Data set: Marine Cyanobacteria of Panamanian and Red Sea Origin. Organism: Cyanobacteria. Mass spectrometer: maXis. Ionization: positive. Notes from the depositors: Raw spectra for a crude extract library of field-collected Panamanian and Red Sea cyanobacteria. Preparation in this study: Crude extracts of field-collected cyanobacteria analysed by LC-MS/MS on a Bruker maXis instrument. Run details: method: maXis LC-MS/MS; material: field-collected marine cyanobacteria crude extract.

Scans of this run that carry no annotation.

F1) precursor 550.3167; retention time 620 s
Peak m/z:
548.3109 550.3146 489.3228 322.1728 276.1622 159.0822 235.1328 162.0899 529.4897 378.1983
rel. int.:
100 27 12 7 6 6 6 6 6 5

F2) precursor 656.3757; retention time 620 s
Peak m/z:
656.3671 364.1664 654.4470 190.1406 653.3021 374.2093 315.1958 140.1071 653.4093 201.1301
rel. int.:
100 34 33 32 32 31 30 29 25 24

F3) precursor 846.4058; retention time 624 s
Peak m/z:
846.3960 397.3249 469.2992 149.0950 362.1577 843.5045 261.0935 843.5722 115.0335 389.8643
rel. int.:
100 18 11 10 10 8 8 8 7 6

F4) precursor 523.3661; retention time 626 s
Peak m/z:
523.3604 191.1049 465.3172 505.3513 466.3220 209.1202 193.0828 235.0966 205.1259 247.1727
rel. int.:
100 19 18 10 9 7 6 6 5 5

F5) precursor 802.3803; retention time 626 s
Peak m/z:
802.3705 187.0580 217.0693 173.0429 800.4362 218.0698 230.0799 275.1084 258.1844 318.1355
rel. int.:
100 12 8 6 6 5 5 4 4 4

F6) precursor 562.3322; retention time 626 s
Peak m/z:
562.3250 521.2513 503.2406 559.3923 492.2192 493.2585 537.2495 560.3347 519.2544 504.2422
rel. int.:
100 42 33 32 30 24 23 20 20 19

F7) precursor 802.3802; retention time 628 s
Peak m/z:
802.3718 187.0575 230.0794 246.0706 217.0766 173.0469 364.1740 334.1285 318.1341 275.1113
rel. int.:
100 8 5 4 4 4 3 3 3 3

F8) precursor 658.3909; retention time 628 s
Peak m/z:
658.3841 317.2086 656.3692 140.1060 316.1953 318.2113 315.1938 655.3545 203.1467 163.1188
rel. int.:
100 27 26 17 16 15 14 11 8 8

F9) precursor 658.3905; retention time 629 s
Peak m/z:
658.3837 317.2104 140.1055 656.3677 519.2903 315.1957 398.1977 141.1111 169.0815 364.1675
rel. int.:
100 36 22 19 13 9 8 7 7 6

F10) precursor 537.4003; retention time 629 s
Peak m/z:
140.1062 342.1844 360.1936 306.2018 534.3798 408.2734 465.3629 141.1117 199.1759 370.2205
rel. int.:
100 24 17 17 12 9 8 8 7 7

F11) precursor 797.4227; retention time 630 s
Peak m/z:
164.0707 797.4158 795.5401 187.0592 318.1288 662.3610 661.3511 665.3201 297.1284 780.3874
rel. int.:
100 70 42 41 37 33 33 31 31 30

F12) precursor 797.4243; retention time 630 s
Peak m/z:
164.0703 661.3502 797.4142 217.0725 662.3620 187.0596 105.0691 230.0735 794.5217 173.0433
rel. int.:
100 63 57 51 46 45 37 35 35 34

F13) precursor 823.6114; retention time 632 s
Peak m/z:
823.6049 164.0712 705.3649 821.5227 149.0953 332.2653 821.5648 252.1570 498.3237 363.1772
rel. int.:
100 20 13 9 7 7 7 7 7 7

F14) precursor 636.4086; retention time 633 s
Peak m/z:
636.4028 140.1063 123.0799 277.2186 141.1113 503.2403 465.2162 579.2623 179.1426 342.1965
rel. int.:
100 96 22 14 10 9 9 9 8 8

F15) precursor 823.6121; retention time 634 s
Peak m/z:
823.6079 427.2750 549.2825 209.0967 161.1358 183.1421 428.0744 252.1582 485.2861 147.1209
rel. int.:
100 3 3 3 3 3 3 3 3 3

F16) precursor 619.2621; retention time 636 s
Peak m/z:
545.2552 573.2480 605.2807 619.2537 535.2689 564.2700 503.2442 574.2495 617.2433 499.2167
rel. int.:
100 38 32 29 26 24 21 16 16 14

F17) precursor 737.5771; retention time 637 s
Peak m/z:
737.5667 735.4822 253.0659 163.0741 173.1333 617.3206 235.0609 181.0500 187.1526 383.2068
rel. int.:
100 25 12 10 10 9 9 8 8 8

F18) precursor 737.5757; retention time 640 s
Peak m/z:
737.5689 271.0799 235.0728 163.0721 735.4252 553.7944 164.0689 253.0723 445.7410 173.1293
rel. int.:
100 4 3 3 3 3 3 3 3 3

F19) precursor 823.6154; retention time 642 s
Peak m/z:
823.6057 821.5748 485.3617 527.3819 530.9935 541.4182
rel. int.:
100 1 1 1 1 1

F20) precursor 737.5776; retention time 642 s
Peak m/z:
737.5666 735.4813 253.0723 181.0547 163.0691 164.0710 311.1540 396.1921 398.1784 227.1870
rel. int.:
100 5 5 5 4 4 4 4 4 3

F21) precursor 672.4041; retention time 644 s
Peak m/z:
672.3986 396.1912 398.1900 397.1903 670.3972 669.4085 670.4431 656.4913 598.3773 587.6570
rel. int.:
100 69 24 20 14 10 7 7 6 6

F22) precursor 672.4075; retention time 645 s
Peak m/z:
672.4011 396.1929 398.1892 397.1971 322.1551 399.1966 598.3660
rel. int.:
100 83 24 16 6 6 4

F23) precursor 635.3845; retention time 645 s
Peak m/z:
635.3756 251.0933 140.1066 233.0802 633.4371 632.4044 310.1795 575.3481 463.2282 205.0873
rel. int.:
100 23 19 17 14 12 11 11 10 10

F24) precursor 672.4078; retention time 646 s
Peak m/z:
672.4004 396.1925 398.1888 397.1956 399.1902
rel. int.:
100 61 26 14 4

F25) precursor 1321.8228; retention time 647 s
Peak m/z:
672.4019 673.4017 674.4005 675.4023
rel. int.:
100 58 42 13

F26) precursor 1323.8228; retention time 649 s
Peak m/z:
672.4014 673.4044 674.4001 675.4001
rel. int.:
100 54 44 19

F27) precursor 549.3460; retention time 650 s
Peak m/z:
549.3391 225.0744 139.0749 185.0789 167.0712 179.0680 489.3271 151.0756 437.2154 133.0654
rel. int.:
100 24 13 11 11 9 9 7 7 6

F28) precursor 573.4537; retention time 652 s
Peak m/z:
573.4476 571.4188 140.1075 161.0967 107.0899 571.3971 149.1288 125.1001 312.2031 458.0978
rel. int.:
100 15 13 12 12 10 9 8 7 7

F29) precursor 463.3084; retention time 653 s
Peak m/z:
463.3019 121.1009 217.1971 329.2159 189.0974 461.3993 461.3489 351.1745 106.0738 200.1640
rel. int.:
100 7 6 6 6 5 5 5 5 5

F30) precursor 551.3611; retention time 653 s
Peak m/z:
551.3555 549.3389 207.0639 167.0719 185.0833 139.0743 179.0708 183.0628 549.4477 379.2021
rel. int.:
100 81 17 17 11 11 9 9 9 9

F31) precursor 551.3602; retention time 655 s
Peak m/z:
549.3386 551.3552 185.0808 139.0755 167.0687 207.0641 161.0593 489.3224 105.0683 115.0557
rel. int.:
100 85 27 27 21 20 17 17 14 14

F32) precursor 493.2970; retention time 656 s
Peak m/z:
493.2907 393.2039 210.1896 394.2026 396.2282 116.9794 461.2748 395.2146 408.2198 178.1196
rel. int.:
100 16 10 7 6 6 6 6 5 5

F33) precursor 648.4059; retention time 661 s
Peak m/z:
648.3969 396.1870 326.3398 646.4193 140.1070 172.1298 645.4183 398.1856 374.2101 234.1533
rel. int.:
100 36 30 20 19 15 14 14 11 11

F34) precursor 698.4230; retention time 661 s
Peak m/z:
698.4144 396.1883 398.1919 397.1977 399.1870 322.1512 695.4789 626.3713 140.1111 696.4495
rel. int.:
100 63 19 7 7 6 6 5 5 5

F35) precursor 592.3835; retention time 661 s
Peak m/z:
140.1069 592.3889 141.1087 589.4347 590.4126 342.1829 311.3121 368.3289 234.1927 478.2632
rel. int.:
100 11 10 10 9 8 8 7 6 6

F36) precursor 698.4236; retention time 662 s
Peak m/z:
698.4153 396.1910 398.1874 397.1978 399.1875 624.3821 696.4575 311.2956 695.4431 249.1517
rel. int.:
100 47 24 10 6 4 3 3 3 3

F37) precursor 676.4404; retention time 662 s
Peak m/z:
374.2104 676.4341 140.1060 158.1170 376.2087 375.2103 392.2246 190.1423 172.1329 356.2036
rel. int.:
100 94 64 56 46 30 28 27 23 19

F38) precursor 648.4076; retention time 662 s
Peak m/z:
648.4027 396.1900 646.4315 326.3420 140.1066 397.1956 534.2971 398.1903 234.1439 645.4506
rel. int.:
100 47 25 19 16 16 12 8 8 8

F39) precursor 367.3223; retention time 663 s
Peak m/z:
367.3186 365.1681 147.1153 365.2859 365.1327
rel. int.:
100 9 6 6 4

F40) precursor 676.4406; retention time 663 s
Peak m/z:
374.2108 676.4357 158.1175 172.1333 376.2049 140.1066 375.2137 190.1454 674.4517 356.2007
rel. int.:
100 93 44 42 38 35 28 25 25 24

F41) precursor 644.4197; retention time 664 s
Peak m/z:
644.4164 396.1911 280.1558 475.2932 234.1496 274.1340 474.2765 472.2643 292.1558 534.3057
rel. int.:
100 55 26 21 21 20 19 18 17 17

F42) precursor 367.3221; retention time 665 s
Peak m/z:
367.3192 121.1043 101.0588 239.1113 105.0691
rel. int.:
100 7 6 6 4

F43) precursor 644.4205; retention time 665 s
Peak m/z:
644.4138 396.1860 234.1488 140.1073 584.3956 534.3052 586.4069 320.1454 302.1628 641.4237
rel. int.:
100 35 27 21 21 18 18 16 16 16

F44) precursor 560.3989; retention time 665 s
Peak m/z:
560.3915 558.3789 197.0810 179.0717 151.0754 448.2690 449.2778 276.1232 557.3586 336.1395
rel. int.:
100 51 43 25 21 15 12 11 9 8

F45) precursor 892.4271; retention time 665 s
Peak m/z:
892.4162 890.5914 889.5450 888.5709 217.0741 801.3550 188.0623 290.1010 753.4183 773.3756
rel. int.:
100 22 18 16 10 9 9 9 7 7

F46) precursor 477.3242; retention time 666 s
Peak m/z:
477.3189 153.0534 365.1945 253.0647 366.1984 475.4059 183.0614 154.0627 181.1344 459.2785
rel. int.:
100 12 8 3 3 2 2 2 2 2

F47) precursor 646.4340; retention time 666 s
Peak m/z:
646.4282 644.4121 584.3871 262.1418 586.4069 280.1554 320.1500 472.2686 396.1884 234.1479
rel. int.:
100 60 16 14 14 14 13 12 12 11

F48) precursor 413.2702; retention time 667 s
Peak m/z:
411.3362 410.3139 208.0741 158.0933 151.1500 411.2393 411.1863 361.3689 177.1252
rel. int.:
100 82 63 57 56 49 44 43 42

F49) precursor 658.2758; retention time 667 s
Peak m/z:
140.1064 342.1836 279.0917 141.1093 344.1755 179.1006 354.1653 297.0966 353.1589 197.0781
rel. int.:
100 32 18 16 15 13 12 12 11 10

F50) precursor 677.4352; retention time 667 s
Peak m/z:
677.4260 374.2086 140.1067 505.2708 158.1172 674.4655 675.4193 356.1977 376.2001 675.4690
rel. int.:
100 28 27 27 25 19 18 15 15 15

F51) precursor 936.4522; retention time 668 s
Peak m/z:
936.4425 477.3173 478.3240 933.5551 932.5624 934.5962 374.1535 493.3929 738.3563 408.2031
rel. int.:
100 31 23 11 11 10 10 9 8 7

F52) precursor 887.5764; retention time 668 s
Peak m/z:
887.5679 609.2676 549.2512 164.0673 885.5617 610.2653 884.4955 611.2517 478.3218 575.2560
rel. int.:
100 45 44 42 35 33 31 29 28 24

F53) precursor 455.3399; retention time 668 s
Peak m/z:
153.0547 283.1914 171.0652 154.0565 413.2690 284.1956 453.3667 155.0594 172.0678 414.2672
rel. int.:
100 30 23 12 10 9 7 6 5 5

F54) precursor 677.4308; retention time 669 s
Peak m/z:
677.4233 505.2761 617.3986 506.2812 675.4531 140.1058 158.1159 393.1567 233.0804 674.4038
rel. int.:
100 51 42 19 17 17 15 15 14 13

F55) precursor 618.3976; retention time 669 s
Peak m/z:
140.1070 618.3913 141.1092 277.2131 616.4371 324.2137 342.1828 158.1170 259.2061
rel. int.:
100 17 16 6 5 5 5 4 4

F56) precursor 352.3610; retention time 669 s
Peak m/z:
352.3572 249.1475 333.1535 331.3051 265.2720 350.1925 156.1424
rel. int.:
100 8 7 7 6 5 4

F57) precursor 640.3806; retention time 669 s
Peak m/z:
640.3737 477.3175 637.2990 140.1067 364.1678 638.3968 637.4185 228.1409 584.3918 141.1086
rel. int.:
100 13 11 11 10 9 8 7 7 6

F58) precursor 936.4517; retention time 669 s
Peak m/z:
936.4396 477.3218 478.3202 479.3245 231.0836 480.3706 479.3716 396.1783 483.2987 483.3283
rel. int.:
100 52 50 22 9 9 8 8 8 7

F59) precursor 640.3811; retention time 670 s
Peak m/z:
640.3758 364.1611 162.0886 140.1079 366.1649 501.2711 365.1739 472.2681 584.3887 256.1387
rel. int.:
100 4 4 4 3 3 3 3 2 2

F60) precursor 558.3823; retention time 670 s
Peak m/z:
558.3762 446.2489 500.3712 236.1344 254.1345 306.2374 334.1241 388.2467 161.0600 219.2125
rel. int.:
100 19 9 7 7 6 6 6 6 5

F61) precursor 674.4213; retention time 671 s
Peak m/z:
674.4146 396.1912 672.3969 398.1882 617.4033 671.5017 397.1923 656.4351 354.1699 140.1065
rel. int.:
100 36 17 16 11 8 7 7 6 6

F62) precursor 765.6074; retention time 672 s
Peak m/z:
765.5978 146.1162 193.0531 763.6195 763.4517 147.1207 477.3127 399.2302 757.4515 165.0418
rel. int.:
100 47 9 9 9 8 8 7 6 6

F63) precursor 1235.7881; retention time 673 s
Peak m/z:
140.1070 618.3920 620.3911 619.3951 621.3906 141.1097 277.2169 1235.7761 278.2188 342.1821
rel. int.:
100 45 24 21 9 8 7 7 5 5

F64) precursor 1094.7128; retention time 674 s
Peak m/z:
640.3734 642.3690 477.3163 641.3779 478.3195 643.3715 560.3953 140.1075 561.3995 646.4238
rel. int.:
100 65 61 42 21 17 15 11 9 8

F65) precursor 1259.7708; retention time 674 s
Peak m/z:
640.3718 642.3724 641.3792 643.3674 646.4232 647.4283 674.4156 644.4122 645.4021 649.4241
rel. int.:
100 38 27 21 18 13 11 9 6 5

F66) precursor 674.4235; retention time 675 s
Peak m/z:
674.4171 396.1930 398.1889 397.1956 399.1957 378.1798 236.1327
rel. int.:
100 39 13 8 3 2 2

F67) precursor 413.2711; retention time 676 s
Peak m/z:
413.2662 301.1416 411.3543 393.3514 396.4185 189.0119 248.1568 95.0898 311.2032 253.1846
rel. int.:
100 12 7 3 2 2 2 2 2 2

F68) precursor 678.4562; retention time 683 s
Peak m/z:
374.2091 678.4479 140.1065 172.1322 356.1981 190.1431 158.1179 392.2206 376.2104 149.0959
rel. int.:
100 89 87 51 40 40 39 28 21 20

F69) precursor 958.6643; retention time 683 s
Peak m/z:
149.0240 391.2844 140.1074 568.3737 392.2881 342.1848 167.0337 279.1570 572.3852 150.0263
rel. int.:
100 95 62 31 26 22 20 16 14 13

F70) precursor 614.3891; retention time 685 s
Peak m/z:
614.3826 319.0105 344.9902 457.1155 301.0003 149.0234 263.0580 291.0884 569.2418 302.9966
rel. int.:
100 61 54 46 42 40 36 33 28 25

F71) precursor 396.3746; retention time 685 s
Peak m/z:
396.3696 145.1007 149.0236 151.0285 150.0260 159.1167 133.1015 105.0694 147.1180 255.2092
rel. int.:
100 51 43 41 37 29 20 19 18 15

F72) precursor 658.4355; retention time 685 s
Peak m/z:
658.4281 140.1046 486.2785 598.4066 426.2635 274.1406 538.3888 246.1510 292.1545 599.4189
rel. int.:
100 36 33 25 25 22 20 18 17 16

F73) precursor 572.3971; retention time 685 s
Peak m/z:
572.3922 512.3684 220.1331 248.1286 266.1379 400.2462 461.2735 202.1201 230.1190 204.1086
rel. int.:
100 11 11 11 10 9 7 7 7 6

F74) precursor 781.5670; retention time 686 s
Peak m/z:
413.2667 391.2824 414.2709 392.2854 301.1403 415.2730
rel. int.:
100 74 19 14 9 4

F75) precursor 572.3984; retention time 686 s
Peak m/z:
572.3928 400.2468 248.1278 202.1224 460.2636 512.3712 348.1420 220.1356 266.1409 175.1091
rel. int.:
100 14 10 8 8 6 6 5 3 3

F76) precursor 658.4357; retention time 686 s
Peak m/z:
658.4294 246.1481 486.2840 598.4104 274.1432 292.1543 546.3006 228.1377 140.1066 201.1279
rel. int.:
100 15 11 9 8 8 7 7 6 6

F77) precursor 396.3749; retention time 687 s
Peak m/z:
396.3713 145.1005 159.1160 105.0695 275.2730 135.1165 199.1508 173.1323 161.1287 241.1989
rel. int.:
100 43 35 16 16 15 15 15 14 14

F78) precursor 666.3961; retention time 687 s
Peak m/z:
666.3890 162.0889 140.1054 366.1616 364.1649 664.4760 663.4240 664.4331 279.1550 226.1599
rel. int.:
100 11 9 8 6 5 5 4 4 4

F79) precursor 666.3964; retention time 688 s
Peak m/z:
666.3889 364.1636 664.4822 140.1089 663.4662 527.2846 664.4471 365.1628 366.1593 325.2201
rel. int.:
100 13 7 7 7 6 5 5 5 5

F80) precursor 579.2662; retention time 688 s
Peak m/z:
579.2596 503.2435 535.2680 504.2438 536.2720 420.2362 577.3909 577.4858 551.2650 577.3737
rel. int.:
100 44 24 19 16 13 11 11 10 8

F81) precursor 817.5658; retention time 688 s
Peak m/z:
413.2656 427.2820 428.2838 414.2681 301.1413 431.3429 425.3621 429.2368 189.0152 817.5642
rel. int.:
100 80 38 26 18 13 13 8 8 7

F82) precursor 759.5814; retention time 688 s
Peak m/z:
759.5713 647.4453 535.3243 648.4547 757.4951 184.0736 391.2822 649.4640 427.2841 392.2791
rel. int.:
100 20 18 18 10 7 7 7 7 6

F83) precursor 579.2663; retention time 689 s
Peak m/z:
579.2587 503.2430 535.2722 577.4016 536.2681 504.2457 420.2300 488.2261 421.2358 478.2366
rel. int.:
100 38 20 16 15 13 13 9 7 6

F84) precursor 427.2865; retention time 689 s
Peak m/z:
427.2818 425.3648 415.1521 409.3404 253.1927 272.2111 393.4126
rel. int.:
100 8 4 4 3 3 3

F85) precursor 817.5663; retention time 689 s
Peak m/z:
413.2657 427.2816 414.2697 428.2847 301.1404 425.3600 817.5607 302.1459 431.3478 815.5541
rel. int.:
100 86 26 22 11 9 7 6 6 4

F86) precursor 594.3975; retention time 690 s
Peak m/z:
140.1060 141.1098 360.1909 594.3990 147.1126 342.1824 320.1847 311.3001 592.4178 306.2162
rel. int.:
100 17 14 14 13 13 12 12 11 9

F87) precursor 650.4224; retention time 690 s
Peak m/z:
650.4163 396.1915 398.1879 397.1935 312.3228 648.4418 399.1919 140.1058
rel. int.:
100 73 22 16 8 5 5 5

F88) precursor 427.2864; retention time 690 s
Peak m/z:
427.2810 425.3669 272.2129 371.4001 187.1484 203.1774 410.3477 425.2878 145.0961 411.3609
rel. int.:
100 10 7 6 5 5 5 4 4 3

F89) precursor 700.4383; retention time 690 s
Peak m/z:
700.4305 396.1908 360.3235 398.1894 397.1946 378.1821 399.1927 125.0535 629.4269 626.3882
rel. int.:
100 47 15 12 9 5 3 3 2 2

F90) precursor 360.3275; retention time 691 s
Peak m/z:
360.3228 181.0887
rel. int.:
100 6

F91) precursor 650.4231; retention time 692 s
Peak m/z:
650.4172 396.1919 398.1901 397.1967 399.1890 648.4457 312.3253
rel. int.:
100 66 20 10 4 3 3

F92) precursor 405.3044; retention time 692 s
Peak m/z:
149.0228 127.1476 150.0273 279.1625 167.0308 261.1485 113.1310 275.1616 112.9559 137.0910
rel. int.:
100 30 16 15 13 12 9 9 8 7

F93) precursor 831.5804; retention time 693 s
Peak m/z:
427.2819 428.2838 441.2969 413.2685 442.3038 439.2772 443.3147 440.3139 429.2980 414.2683
rel. int.:
100 38 18 17 9 7 6 5 5 5

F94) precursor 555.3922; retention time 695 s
Peak m/z:
555.3890 241.0684 140.1066 209.0826 552.4805 167.0705 553.2731 233.2310 151.0368 425.3368
rel. int.:
100 7 7 7 6 6 5 5 5 5

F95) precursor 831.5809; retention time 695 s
Peak m/z:
427.2817 413.2648 441.2979 428.2845 414.2708 442.2967 429.2882 315.1639 439.2805 443.3044
rel. int.:
100 49 34 27 17 11 7 7 6 6

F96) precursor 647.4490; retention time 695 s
Peak m/z:
396.1917 647.4459 397.1961 645.4880 398.1852 644.3889 645.3954 632.6313 378.1777 633.5051
rel. int.:
100 21 12 12 12 10 7 7 6 6

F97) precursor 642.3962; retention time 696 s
Peak m/z:
642.3889 140.1075 639.4959 362.1927 279.2231 162.0876 427.2850 639.4011 360.1834 146.0582
rel. int.:
100 20 19 12 9 9 8 8 8 8

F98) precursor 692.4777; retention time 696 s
Peak m/z:
692.4745 228.0813 690.5255 311.2964 632.4415 689.3981 689.4952 520.3193 211.0607 502.3271
rel. int.:
100 12 11 11 10 10 9 9 9 8

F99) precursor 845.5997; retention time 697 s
Peak m/z:
427.2809 441.2985 428.2831 442.3021 439.2841 843.5601 843.5120 315.1581 786.4887 726.4785
rel. int.:
100 93 46 33 11 10 10 9 7 6

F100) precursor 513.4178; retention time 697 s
Peak m/z:
513.4103 511.3614 251.1499 429.4831 510.4477 227.2291 465.3080 135.1137 510.2539 375.3875
rel. int.:
100 24 5 5 5 4 4 4 4 4
